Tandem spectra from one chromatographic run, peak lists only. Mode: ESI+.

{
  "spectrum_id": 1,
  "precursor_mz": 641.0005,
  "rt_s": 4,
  "mz": [120.979, 139.989, 206.971, 267.881, 299.008, 317.953, 322.982, 333.965, 340.922, 343.858, 352.968, 353.185, 372.950, 373.960, 416.960, 438.222, 454.002, 455.992, 461.164, 476.983, 479.004, 484.205, 486.746, 538.009, 538.246, 539.026, 542.003, 559.048, 582.008, 584.989, 600.006, 601.951, 602.017, 603.022, 614.232, 625.681],
  "ab": [13, 10, 10, 10, 12, 13, 15, 10, 11, 12, 10, 14, 16, 12, 10, 10, 12, 19, 10, 11, 9, 10, 10, 11, 10, 10, 20, 11, 10, 14, 10, 10, 100, 13, 12, 10]
}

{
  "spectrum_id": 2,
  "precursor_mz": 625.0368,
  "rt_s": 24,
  "mz": [125.992, 269.935, 289.944, 329.958, 331.953, 333.949, 351.960, 393.970, 413.975, 415.971, 455.988, 456.992, 457.983, 475.992, 476.994, 477.987, 478.989, 540.005, 541.008, 558.015, 559.019, 622.028, 623.031, 625.036],
  "ab": [1, 1, 2, 1, 2, 1, 2, 4, 2, 4, 3, 1, 1, 4, 1, 9, 2, 15, 4, 5, 1, 100, 35, 1]
}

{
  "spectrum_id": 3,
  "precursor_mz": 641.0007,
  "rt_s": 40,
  "mz": [196.975, 239.004, 290.930, 307.996, 312.661, 317.202, 331.217, 371.178, 398.316, 406.906, 415.115, 420.997, 434.389, 434.948, 435.815, 439.976, 442.281, 448.322, 457.984, 477.987, 492.985, 496.018, 498.825, 501.916, 503.940, 518.014, 520.013, 520.653, 560.148, 561.994, 569.769, 582.014, 602.023, 603.019, 619.958, 631.014],
  "ab": [12, 18, 17, 14, 12, 16, 12, 13, 18, 15, 18, 19, 15, 25, 12, 14, 15, 17, 16, 13, 15, 12, 12, 12, 12, 24, 20, 12, 13, 15, 12, 16, 100, 28, 18, 12]
}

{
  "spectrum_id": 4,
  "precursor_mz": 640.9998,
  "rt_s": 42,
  "mz": [159.009, 173.094, 203.992, 204.979, 227.015, 244.874, 248.926, 270.975, 290.970, 308.994, 309.946, 309.971, 322.939, 332.934, 352.024, 376.861, 394.812, 395.973, 424.869, 446.825, 449.843, 459.939, 470.462, 481.929, 484.984, 519.723, 540.012, 571.807, 581.005, 582.009, 593.595, 602.022, 602.355, 604.025, 619.985, 622.039],
  "ab": [25, 21, 19, 22, 18, 18, 19, 17, 24, 24, 20, 19, 28, 17, 17, 27, 20, 23, 25, 23, 20, 19, 25, 20, 19, 18, 20, 22, 25, 37, 18, 100, 18, 17, 23, 21]
}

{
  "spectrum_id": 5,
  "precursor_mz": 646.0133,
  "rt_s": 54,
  "mz": [87.041, 171.007, 270.095, 316.010, 323.218, 330.880, 337.206, 357.916, 360.852, 361.161, 362.890, 371.941, 382.933, 394.425, 432.960, 435.284, 437.810, 443.109, 449.927, 452.952, 464.693, 479.383, 485.746, 503.164, 504.829, 514.425, 519.306, 550.478, 562.720, 566.424, 569.518, 574.139, 601.746, 621.992, 622.040, 644.009],
  "ab": [10, 13, 6, 8, 8, 8, 13, 10, 7, 9, 11, 7, 7, 10, 7, 10, 11, 11, 8, 7, 6, 8, 7, 7, 7, 10, 9, 10, 7, 6, 10, 8, 12, 7, 10, 100]
}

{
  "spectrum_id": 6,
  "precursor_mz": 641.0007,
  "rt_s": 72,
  "mz": [157.002, 172.096, 186.007, 194.970, 204.972, 206.930, 206.976, 248.916, 287.993, 306.995, 309.953, 311.944, 332.204, 338.997, 379.959, 416.165, 417.838, 452.757, 462.898, 468.889, 475.991, 496.005, 504.516, 507.481, 518.124, 538.006, 540.010, 541.012, 541.994, 581.985, 582.024, 602.020, 603.021, 612.306, 619.025, 620.975],
  "ab": [17, 23, 19, 23, 19, 16, 25, 18, 19, 17, 27, 22, 18, 17, 19, 36, 17, 20, 21, 16, 19, 19, 21, 19, 16, 23, 35, 40, 16, 17, 19, 100, 27, 24, 24, 19]
}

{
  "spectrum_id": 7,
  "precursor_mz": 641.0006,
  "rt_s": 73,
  "mz": [146.001, 182.980, 190.974, 209.084, 267.985, 279.876, 309.145, 313.023, 342.977, 347.873, 352.016, 357.821, 393.978, 395.342, 444.856, 455.993, 457.461, 473.814, 478.865, 479.979, 513.753, 517.993, 540.800, 541.012, 542.009, 554.811, 579.994, 582.012, 584.110, 600.678, 601.926, 602.019, 603.022, 622.025, 637.971, 641.006],
  "ab": [20, 17, 17, 13, 12, 15, 15, 13, 12, 14, 18, 15, 14, 16, 14, 24, 14, 18, 16, 12, 16, 14, 19, 18, 15, 12, 15, 15, 14, 14, 16, 100, 16, 21, 13, 14]
}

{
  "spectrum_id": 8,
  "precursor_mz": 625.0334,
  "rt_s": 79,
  "mz": [125.992, 245.937, 247.931, 248.982, 267.938, 269.937, 287.947, 289.942, 290.926, 329.956, 331.953, 351.958, 373.963, 393.969, 394.971, 413.976, 415.975, 455.986, 457.981, 475.992, 477.988, 478.989, 540.006, 541.007, 558.015, 559.016, 622.028, 623.031],
  "ab": [2, 1, 1, 1, 1, 1, 1, 1, 1, 2, 2, 2, 2, 5, 1, 3, 3, 4, 2, 5, 5, 2, 16, 4, 6, 2, 100, 32]
}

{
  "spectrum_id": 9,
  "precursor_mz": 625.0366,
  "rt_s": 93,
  "mz": [125.991, 267.940, 287.947, 289.945, 290.927, 291.940, 329.957, 331.952, 351.959, 353.956, 391.972, 393.970, 413.976, 415.972, 455.986, 456.987, 475.993, 476.995, 477.989, 478.992, 540.004, 541.007, 558.014, 559.020, 622.029, 623.030],
  "ab": [1, 1, 2, 2, 1, 1, 1, 3, 1, 1, 1, 4, 3, 2, 4, 1, 4, 1, 6, 1, 14, 4, 6, 1, 100, 34]
}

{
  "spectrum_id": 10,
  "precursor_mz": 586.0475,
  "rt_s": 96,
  "mz": [100.000, 135.005, 175.008, 184.967, 199.053, 227.921, 248.985, 287.946, 295.191, 296.809, 301.119, 309.173, 316.943, 320.945, 330.894, 347.969, 351.976, 389.933, 392.792, 394.994, 403.954, 413.982, 416.027, 434.948, 455.995, 459.837, 469.794, 470.410, 474.858, 475.989, 488.840, 541.762, 548.805, 558.018, 560.024, 586.042],
  "ab": [18, 18, 18, 15, 18, 15, 16, 13, 12, 12, 13, 15, 16, 13, 13, 12, 14, 15, 12, 13, 17, 15, 18, 13, 40, 14, 13, 12, 13, 19, 12, 14, 12, 100, 16, 37]
}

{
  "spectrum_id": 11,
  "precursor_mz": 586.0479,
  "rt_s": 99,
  "mz": [125.994, 164.962, 212.913, 217.017, 251.990, 267.087, 316.933, 333.253, 340.382, 341.226, 345.053, 352.971, 393.876, 393.966, 398.999, 413.977, 416.895, 420.956, 425.185, 456.007, 457.979, 468.523, 469.923, 470.876, 475.996, 476.115, 478.982, 482.094, 484.826, 487.992, 488.431, 494.003, 540.018, 558.017, 559.017, 586.048],
  "ab": [9, 7, 7, 10, 11, 10, 7, 10, 15, 8, 8, 10, 8, 18, 8, 9, 8, 7, 8, 8, 11, 9, 9, 8, 30, 10, 7, 9, 11, 9, 7, 7, 8, 100, 14, 22]
}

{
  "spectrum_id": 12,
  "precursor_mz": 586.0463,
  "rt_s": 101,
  "mz": [160.993, 168.002, 195.107, 233.003, 246.978, 254.924, 258.975, 267.947, 274.930, 276.038, 298.311, 309.958, 326.953, 331.943, 363.978, 371.036, 373.957, 385.095, 387.142, 406.849, 422.904, 438.904, 440.764, 449.122, 457.716, 458.993, 475.807, 475.988, 494.001, 495.425, 526.872, 538.223, 558.012, 559.020, 560.040, 586.045],
  "ab": [12, 11, 10, 9, 11, 11, 9, 14, 11, 10, 10, 14, 15, 10, 13, 9, 9, 13, 12, 10, 13, 10, 10, 9, 9, 9, 11, 27, 10, 10, 12, 9, 100, 21, 11, 33]
}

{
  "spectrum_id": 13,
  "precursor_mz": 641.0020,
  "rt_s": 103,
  "mz": [189.967, 247.254, 294.020, 316.950, 317.000, 336.951, 351.953, 352.826, 355.974, 373.961, 393.969, 421.418, 429.010, 432.968, 452.415, 470.272, 477.987, 479.796, 486.873, 487.206, 502.223, 504.427, 508.337, 530.662, 531.776, 537.988, 540.005, 541.018, 562.002, 602.021, 602.126, 603.018, 603.971, 609.010, 615.281, 622.026],
  "ab": [12, 13, 12, 13, 13, 12, 16, 14, 15, 22, 17, 12, 16, 14, 13, 13, 11, 18, 12, 13, 18, 14, 14, 12, 12, 13, 13, 15, 18, 100, 14, 21, 15, 13, 14, 19]
}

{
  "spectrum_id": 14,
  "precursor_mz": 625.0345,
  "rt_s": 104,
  "mz": [247.933, 269.937, 287.948, 289.943, 291.937, 309.950, 311.947, 331.953, 349.961, 351.961, 393.970, 395.965, 413.976, 415.972, 455.987, 457.981, 475.991, 476.996, 477.989, 478.989, 540.005, 541.007, 558.016, 622.029, 623.031, 625.031],
  "ab": [1, 1, 1, 2, 1, 1, 1, 3, 1, 2, 4, 1, 3, 3, 3, 1, 5, 1, 8, 2, 17, 4, 6, 100, 37, 1]
}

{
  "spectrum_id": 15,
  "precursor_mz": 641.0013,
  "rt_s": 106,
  "mz": [120.972, 228.981, 350.894, 365.839, 391.883, 427.484, 434.941, 445.959, 453.989, 459.990, 462.890, 465.456, 472.841, 473.299, 477.908, 488.497, 490.873, 512.483, 542.498, 552.098, 555.982, 556.877, 562.007, 584.138, 584.984, 602.020, 603.027, 605.032, 617.964, 618.634, 619.969, 621.962, 622.019, 628.185, 637.966, 638.643],
  "ab": [16, 16, 14, 29, 16, 18, 15, 14, 16, 17, 21, 20, 14, 18, 15, 15, 17, 18, 16, 15, 17, 17, 22, 14, 15, 100, 17, 16, 16, 18, 15, 16, 14, 14, 15, 15]
}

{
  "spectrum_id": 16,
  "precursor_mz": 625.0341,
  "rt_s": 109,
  "mz": [269.937, 287.946, 289.943, 291.940, 309.952, 311.949, 331.952, 351.958, 393.969, 413.977, 415.971, 455.986, 457.982, 475.992, 477.988, 478.989, 540.005, 541.008, 558.015, 622.028, 623.031],
  "ab": [1, 1, 2, 1, 1, 1, 2, 1, 5, 3, 3, 3, 1, 4, 6, 2, 13, 3, 5, 100, 34]
}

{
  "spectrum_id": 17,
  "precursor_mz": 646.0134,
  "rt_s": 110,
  "mz": [220.854, 244.060, 289.947, 300.988, 328.825, 351.938, 372.946, 380.975, 383.011, 388.972, 406.945, 413.970, 416.757, 416.843, 421.001, 425.279, 432.790, 435.948, 440.839, 453.845, 454.828, 471.924, 493.193, 499.896, 503.092, 507.791, 508.135, 509.499, 516.058, 519.854, 536.711, 602.023, 608.181, 622.964, 636.976, 644.008],
  "ab": [6, 8, 6, 8, 10, 8, 9, 7, 7, 9, 8, 7, 9, 8, 7, 6, 8, 6, 7, 9, 7, 12, 8, 9, 10, 9, 7, 10, 6, 14, 7, 9, 11, 8, 7, 100]
}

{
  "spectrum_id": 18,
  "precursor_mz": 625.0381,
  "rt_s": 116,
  "mz": [125.992, 269.936, 287.947, 289.943, 290.928, 291.935, 311.950, 329.959, 331.951, 333.949, 351.959, 353.956, 391.975, 393.969, 413.977, 415.971, 455.986, 456.986, 475.991, 477.989, 478.989, 540.006, 541.009, 558.015, 559.017, 622.028, 623.031],
  "ab": [1, 1, 1, 2, 1, 1, 1, 1, 2, 1, 2, 1, 1, 5, 3, 3, 3, 1, 3, 7, 2, 14, 3, 5, 1, 100, 29]
}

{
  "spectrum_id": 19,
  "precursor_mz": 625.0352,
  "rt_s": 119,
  "mz": [125.992, 269.937, 274.931, 287.946, 289.943, 290.927, 291.939, 329.959, 331.952, 333.948, 351.959, 353.954, 373.964, 393.970, 413.976, 415.971, 455.988, 457.979, 475.992, 477.989, 478.990, 540.004, 541.008, 558.014, 559.019, 622.028, 623.031],
  "ab": [1, 2, 1, 1, 2, 1, 2, 1, 3, 1, 2, 1, 1, 6, 4, 3, 3, 1, 4, 6, 2, 15, 4, 5, 1, 100, 32]
}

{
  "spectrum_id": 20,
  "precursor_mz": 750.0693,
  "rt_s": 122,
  "mz": [83.095, 129.051, 213.076, 257.011, 273.073, 370.018, 409.906, 421.336, 431.852, 436.874, 451.138, 459.943, 462.860, 526.293, 534.815, 539.381, 540.013, 547.808, 580.008, 582.003, 602.021, 603.014, 607.931, 644.009, 645.017, 684.095, 686.981, 691.959, 705.978, 706.967, 711.604, 711.912, 712.925, 713.727, 729.936, 730.927],
  "ab": [13, 100, 12, 14, 14, 10, 12, 11, 12, 10, 12, 10, 10, 11, 13, 11, 18, 10, 10, 12, 44, 16, 17, 15, 13, 10, 11, 10, 72, 14, 12, 14, 12, 12, 23, 11]
}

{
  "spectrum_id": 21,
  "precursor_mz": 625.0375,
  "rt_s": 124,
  "mz": [125.992, 245.938, 269.936, 274.931, 287.948, 289.943, 290.928, 329.956, 331.953, 351.959, 373.964, 391.973, 393.970, 413.978, 415.973, 455.986, 457.983, 475.991, 477.987, 478.992, 540.006, 541.006, 558.017, 559.019, 622.028, 623.031],
  "ab": [1, 1, 1, 1, 1, 2, 1, 1, 3, 2, 1, 1, 5, 2, 4, 4, 2, 4, 7, 1, 15, 4, 6, 2, 100, 31]
}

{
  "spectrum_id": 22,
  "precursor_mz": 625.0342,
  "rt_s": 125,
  "mz": [125.992, 245.936, 247.932, 267.942, 269.937, 289.942, 290.926, 291.939, 329.957, 331.953, 351.959, 393.970, 413.977, 415.972, 455.986, 457.981, 475.991, 477.988, 478.989, 540.005, 541.007, 542.009, 558.015, 559.018, 622.028, 623.031],
  "ab": [2, 2, 2, 1, 1, 2, 1, 1, 2, 2, 2, 4, 1, 3, 4, 1, 4, 7, 1, 15, 3, 1, 6, 2, 100, 33]
}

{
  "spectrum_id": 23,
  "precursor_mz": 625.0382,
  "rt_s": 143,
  "mz": [245.936, 247.933, 269.937, 287.946, 289.944, 290.928, 291.942, 309.952, 331.953, 333.945, 351.958, 352.946, 353.956, 393.970, 394.970, 413.977, 415.970, 455.987, 457.982, 475.992, 476.994, 477.988, 478.989, 540.005, 541.007, 558.015, 559.016, 622.029, 623.031],
  "ab": [1, 1, 1, 1, 2, 2, 1, 1, 3, 1, 2, 1, 1, 4, 1, 2, 3, 4, 2, 4, 1, 7, 1, 14, 4, 5, 2, 100, 37]
}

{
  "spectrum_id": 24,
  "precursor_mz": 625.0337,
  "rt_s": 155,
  "mz": [125.993, 245.936, 269.939, 287.946, 289.941, 329.958, 331.953, 351.960, 393.970, 413.975, 415.971, 455.987, 456.990, 457.986, 475.992, 477.988, 478.991, 540.005, 541.008, 558.015, 622.028, 623.031],
  "ab": [1, 1, 1, 1, 1, 1, 2, 2, 3, 2, 3, 4, 1, 1, 4, 6, 2, 13, 4, 4, 100, 33]
}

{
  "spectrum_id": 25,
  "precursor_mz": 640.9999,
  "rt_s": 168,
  "mz": [88.072, 89.989, 120.981, 140.038, 168.000, 217.070, 248.008, 260.164, 265.006, 268.988, 290.927, 312.001, 317.999, 355.153, 389.058, 389.996, 395.959, 412.882, 418.964, 421.229, 429.438, 442.724, 455.991, 469.049, 486.369, 486.478, 507.152, 518.378, 538.005, 570.781, 582.009, 602.026, 603.028, 619.968, 622.027, 637.992],
  "ab": [9, 10, 11, 15, 9, 9, 10, 10, 13, 11, 10, 8, 14, 10, 8, 8, 8, 10, 10, 8, 8, 9, 12, 8, 8, 12, 9, 11, 8, 8, 18, 100, 17, 9, 8, 8]
}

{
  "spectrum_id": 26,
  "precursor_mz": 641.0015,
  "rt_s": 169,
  "mz": [186.113, 186.968, 244.035, 244.927, 267.941, 310.938, 331.955, 352.923, 355.925, 356.957, 376.938, 388.074, 391.973, 393.963, 413.768, 415.964, 421.213, 431.906, 434.103, 435.981, 442.946, 444.747, 477.982, 497.082, 518.006, 522.011, 537.999, 575.970, 601.516, 602.024, 603.019, 608.083, 618.516, 618.961, 622.019, 637.965],
  "ab": [11, 13, 11, 13, 10, 10, 10, 10, 13, 12, 12, 12, 12, 11, 13, 12, 12, 11, 13, 11, 10, 14, 11, 11, 28, 12, 15, 17, 11, 100, 19, 12, 10, 10, 28, 14]
}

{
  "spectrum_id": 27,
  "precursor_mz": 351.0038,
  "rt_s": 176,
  "mz": [97.986, 103.971, 148.101, 154.066, 157.004, 175.116, 188.008, 189.046, 192.922, 203.073, 208.909, 210.916, 212.896, 213.087, 223.084, 225.036, 243.951, 246.108, 251.085, 252.935, 254.925, 254.979, 257.155, 267.944, 269.938, 271.957, 271.997, 278.090, 290.926, 313.196, 319.032, 328.883, 331.225, 331.955, 332.930, 349.179],
  "ab": [8, 8, 11, 9, 13, 12, 9, 8, 9, 7, 8, 9, 8, 7, 9, 7, 8, 8, 8, 10, 8, 10, 7, 10, 9, 8, 8, 7, 8, 7, 7, 9, 9, 9, 10, 100]
}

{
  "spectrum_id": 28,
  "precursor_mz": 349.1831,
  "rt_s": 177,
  "mz": [84.959, 101.054, 128.062, 137.050, 143.981, 145.020, 145.919, 157.081, 165.044, 172.890, 220.890, 225.036, 226.048, 227.006, 227.903, 227.960, 229.162, 229.945, 242.921, 245.933, 247.063, 253.191, 265.044, 268.959, 271.119, 273.106, 273.977, 290.936, 308.038, 323.164, 325.108, 329.835, 342.903, 347.158, 347.187, 349.181],
  "ab": [15, 11, 11, 18, 20, 17, 18, 12, 17, 17, 12, 14, 15, 17, 17, 15, 12, 12, 12, 18, 14, 12, 26, 12, 12, 24, 13, 14, 21, 13, 12, 13, 11, 11, 12, 100]
}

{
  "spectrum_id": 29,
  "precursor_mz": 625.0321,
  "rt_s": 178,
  "mz": [125.992, 246.920, 269.937, 287.946, 289.944, 290.928, 291.939, 329.956, 331.953, 333.948, 351.958, 353.953, 373.962, 393.970, 413.976, 415.970, 455.985, 457.982, 475.992, 477.988, 478.987, 540.003, 541.006, 558.015, 559.022, 622.028, 623.031],
  "ab": [1, 1, 1, 1, 2, 1, 1, 1, 3, 1, 2, 1, 1, 6, 3, 3, 4, 1, 4, 7, 2, 16, 5, 4, 1, 100, 39]
}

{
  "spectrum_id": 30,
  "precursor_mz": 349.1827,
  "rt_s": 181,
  "mz": [87.045, 107.090, 136.975, 140.981, 147.956, 151.004, 167.096, 170.023, 182.048, 182.077, 182.880, 197.086, 210.922, 230.923, 230.968, 239.103, 246.928, 248.080, 250.912, 250.997, 253.941, 257.014, 270.919, 273.034, 273.905, 280.086, 291.887, 307.187, 313.939, 317.996, 327.237, 327.961, 329.951, 338.803, 341.241, 349.180],
  "ab": [15, 16, 14, 12, 14, 12, 13, 16, 15, 12, 12, 15, 15, 14, 13, 18, 12, 13, 13, 13, 12, 13, 12, 12, 12, 12, 16, 13, 14, 12, 14, 14, 12, 13, 12, 100]
}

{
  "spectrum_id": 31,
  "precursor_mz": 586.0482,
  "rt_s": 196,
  "mz": [95.048, 100.942, 101.072, 105.988, 141.071, 165.942, 236.097, 256.903, 268.887, 274.936, 285.953, 289.984, 297.961, 301.955, 318.184, 337.217, 342.123, 350.202, 353.158, 371.960, 373.052, 385.990, 392.962, 393.973, 411.983, 413.315, 413.986, 422.271, 455.986, 467.960, 475.996, 478.983, 496.005, 558.011, 559.019, 586.051],
  "ab": [11, 12, 15, 17, 11, 16, 14, 12, 12, 14, 12, 14, 13, 11, 12, 21, 12, 12, 12, 17, 15, 16, 12, 14, 12, 12, 13, 13, 15, 12, 28, 11, 15, 100, 17, 24]
}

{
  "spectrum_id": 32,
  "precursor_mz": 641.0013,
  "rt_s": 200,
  "mz": [115.967, 228.930, 245.009, 250.966, 264.980, 309.943, 312.914, 329.944, 365.102, 390.723, 414.949, 456.993, 457.971, 473.993, 479.191, 480.006, 498.652, 501.912, 518.001, 529.578, 534.071, 534.765, 540.010, 540.953, 541.995, 545.498, 556.521, 561.217, 564.594, 582.017, 583.725, 602.021, 603.016, 622.025],
  "ab": [14, 10, 10, 11, 10, 14, 10, 12, 11, 12, 11, 10, 14, 12, 13, 10, 14, 11, 16, 11, 11, 11, 25, 10, 15, 10, 11, 10, 11, 34, 11, 100, 16, 19]
}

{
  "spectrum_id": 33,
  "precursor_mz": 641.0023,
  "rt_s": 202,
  "mz": [171.000, 183.963, 259.049, 261.979, 267.094, 271.934, 298.988, 308.988, 320.988, 337.020, 362.050, 393.970, 399.396, 426.280, 432.869, 433.796, 452.072, 455.989, 475.820, 482.195, 517.989, 518.500, 520.771, 539.999, 558.033, 579.999, 582.014, 587.073, 602.021, 603.023, 603.244, 604.039, 605.796, 617.985, 622.042, 630.994],
  "ab": [21, 15, 16, 13, 14, 16, 12, 14, 12, 15, 15, 14, 14, 15, 14, 13, 13, 15, 12, 13, 12, 13, 14, 14, 13, 16, 28, 16, 100, 23, 15, 27, 18, 13, 19, 12]
}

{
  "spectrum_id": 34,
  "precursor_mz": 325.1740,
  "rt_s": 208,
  "mz": [97.075, 98.968, 100.994, 101.994, 107.051, 123.043, 124.074, 125.070, 126.092, 130.983, 135.123, 136.077, 137.080, 139.000, 139.998, 152.005, 159.119, 164.071, 165.072, 175.145, 176.981, 181.038, 181.908, 182.083, 182.995, 185.089, 196.918, 200.062, 207.055, 211.113, 240.131, 248.117, 277.094, 279.110, 280.938, 298.094],
  "ab": [10, 9, 11, 8, 9, 8, 15, 10, 15, 10, 9, 62, 9, 10, 9, 12, 10, 100, 21, 8, 8, 9, 10, 20, 10, 9, 8, 12, 15, 9, 10, 8, 11, 10, 9, 10]
}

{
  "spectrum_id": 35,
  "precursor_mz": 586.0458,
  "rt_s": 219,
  "mz": [125.989, 126.059, 157.019, 172.094, 181.056, 186.112, 192.947, 232.918, 244.181, 283.088, 289.943, 295.136, 307.951, 324.180, 325.068, 327.255, 329.200, 349.926, 352.956, 371.017, 373.461, 388.893, 393.983, 421.242, 435.163, 438.896, 455.985, 465.172, 494.010, 495.996, 511.933, 558.014, 559.018, 563.092, 584.393, 586.047],
  "ab": [12, 13, 11, 30, 16, 19, 11, 14, 12, 12, 15, 11, 12, 13, 11, 11, 12, 14, 11, 17, 13, 11, 14, 12, 13, 12, 13, 14, 12, 16, 12, 100, 31, 14, 12, 44]
}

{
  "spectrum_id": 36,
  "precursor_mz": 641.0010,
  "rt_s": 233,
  "mz": [103.989, 105.001, 119.086, 151.038, 167.078, 178.128, 268.128, 287.023, 319.032, 327.004, 341.238, 343.132, 346.965, 382.066, 395.011, 397.959, 414.472, 416.043, 423.097, 428.911, 441.090, 441.215, 444.017, 471.658, 476.974, 500.870, 514.267, 545.248, 562.305, 570.163, 582.011, 594.147, 594.312, 602.024, 619.982, 638.311],
  "ab": [14, 12, 14, 12, 12, 15, 12, 12, 11, 17, 12, 13, 13, 11, 14, 13, 15, 15, 12, 14, 13, 11, 12, 12, 14, 12, 14, 12, 12, 11, 21, 13, 12, 100, 14, 14]
}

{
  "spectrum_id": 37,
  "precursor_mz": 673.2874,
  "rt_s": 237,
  "mz": [134.101, 173.128, 211.142, 213.160, 254.960, 260.180, 297.052, 313.171, 319.981, 325.169, 338.145, 343.164, 344.073, 344.173, 345.173, 384.198, 408.929, 418.025, 423.146, 459.036, 468.247, 469.254, 470.261, 471.265, 496.014, 548.203, 549.523, 550.194, 571.993, 586.973, 597.224, 602.019, 613.089, 640.987, 661.013, 673.288],
  "ab": [7, 7, 6, 6, 12, 6, 8, 6, 6, 12, 8, 64, 7, 100, 24, 6, 7, 6, 7, 7, 8, 29, 16, 6, 8, 27, 9, 12, 7, 7, 6, 8, 9, 7, 7, 96]
}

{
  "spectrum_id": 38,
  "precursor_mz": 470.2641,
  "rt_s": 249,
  "mz": [84.962, 99.083, 110.069, 126.089, 132.057, 156.076, 166.088, 172.099, 178.085, 180.101, 188.917, 197.039, 204.061, 210.132, 214.166, 250.110, 264.217, 285.163, 313.024, 318.106, 327.172, 332.219, 333.685, 344.177, 345.181, 346.184, 350.414, 355.070, 359.053, 359.260, 365.181, 385.123, 443.368, 446.237, 455.155, 470.263],
  "ab": [12, 11, 16, 20, 10, 10, 44, 21, 14, 14, 10, 10, 10, 16, 11, 12, 11, 11, 11, 11, 19, 11, 12, 38, 100, 57, 11, 10, 11, 12, 11, 11, 11, 12, 10, 59]
}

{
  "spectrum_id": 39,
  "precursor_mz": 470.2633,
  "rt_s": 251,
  "mz": [93.070, 123.085, 124.079, 126.091, 145.016, 157.111, 166.088, 167.094, 172.095, 178.087, 179.892, 180.099, 186.113, 191.148, 194.083, 212.140, 215.074, 227.149, 227.189, 239.054, 262.017, 283.247, 285.160, 286.168, 296.925, 303.174, 320.098, 324.241, 325.090, 344.171, 345.181, 346.182, 347.188, 348.192, 419.506, 470.263],
  "ab": [5, 4, 4, 16, 4, 4, 13, 10, 5, 6, 4, 10, 8, 4, 7, 4, 5, 5, 5, 4, 4, 4, 17, 5, 5, 5, 5, 5, 4, 6, 100, 19, 10, 4, 5, 57]
}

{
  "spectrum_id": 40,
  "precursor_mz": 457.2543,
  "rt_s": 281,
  "mz": [84.082, 107.964, 110.100, 121.103, 133.064, 139.080, 151.944, 152.935, 172.096, 173.128, 177.031, 193.046, 195.111, 209.133, 223.108, 224.128, 225.162, 230.944, 231.213, 240.119, 251.142, 256.973, 261.171, 325.147, 333.198, 341.235, 385.072, 391.883, 421.271, 436.185, 439.245, 440.245, 441.250, 441.428, 455.190, 457.255],
  "ab": [7, 9, 8, 9, 8, 7, 8, 7, 7, 7, 8, 7, 7, 11, 9, 7, 7, 9, 8, 7, 8, 8, 7, 7, 8, 9, 7, 8, 7, 7, 30, 26, 11, 9, 13, 100]
}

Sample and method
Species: Rattus norvegicus
Mass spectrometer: maXis
Study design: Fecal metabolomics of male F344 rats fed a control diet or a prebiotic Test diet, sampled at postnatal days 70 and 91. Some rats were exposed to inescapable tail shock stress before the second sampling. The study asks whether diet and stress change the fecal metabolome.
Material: feces
Method: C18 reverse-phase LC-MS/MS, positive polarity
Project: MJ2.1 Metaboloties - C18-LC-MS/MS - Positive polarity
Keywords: MJ2.1 metabolites
